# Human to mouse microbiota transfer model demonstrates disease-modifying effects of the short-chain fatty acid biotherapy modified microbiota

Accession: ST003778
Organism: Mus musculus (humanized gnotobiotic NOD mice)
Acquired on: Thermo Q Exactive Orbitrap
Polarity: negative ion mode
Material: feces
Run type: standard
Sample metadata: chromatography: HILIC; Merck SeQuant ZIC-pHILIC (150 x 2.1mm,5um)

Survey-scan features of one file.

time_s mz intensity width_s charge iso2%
254 511.3021 2.5e5 19 - -
254 163.0764 2.3e5 15 - -
254 144.0817 2.2e5 20 - -
255 448.3063 4.7e7 22 1 5
255 253.0149 5.2e5 9 - -
255 862.5787 4.4e5 16 1 -
255 645.3428 4.3e5 18 1 -
255 715.4702 3.1e5 29 - -
255 162.0559 2.2e5 16 - -
255 240.1029 2.2e5 18 - -
256 783.5773 8.1e5 16 1 -
256 330.1244 6.2e5 36 1 -
256 253.0725 5.2e5 7 - -
256 805.5578 3.6e5 15 - -
256 186.1133 3.2e5 16 - -
256 427.2610 3.1e5 14 - -
256 454.2804 2.8e5 6 - -
256 89.0427 2.3e5 13 - -
257 94.9804 1.5e6 5 - -
257 391.2318 5.2e5 20 - -
257 289.0273 3.6e5 22 - -
257 714.4752 2.6e5 53 - -
257 97.8221 2.3e5 22 - -
258 143.1076 1.3e7 14 1 -
258 489.3025 5.3e5 63 - -
258 488.3088 4.9e5 59 - -
258 840.5973 4.5e5 16 1 -
259 507.1080 1.6e6 27 1 -
259 475.2678 1.2e6 26 1 -
259 806.5609 2.8e5 13 - -
259 391.2016 2.8e5 13 - -
259 391.3820 2.7e5 10 - -
260 253.0503 1.1e8 26 1 2
260 741.4965 4.0e5 58 - -
260 316.0460 8.0e5 36 - -
260 130.0953 3.8e5 14 - -
260 414.2705 3.3e5 23 - -
260 389.2691 2.9e5 26 - -
260 130.0546 2.8e5 11 - -
261 130.0757 3.1e5 5 - -
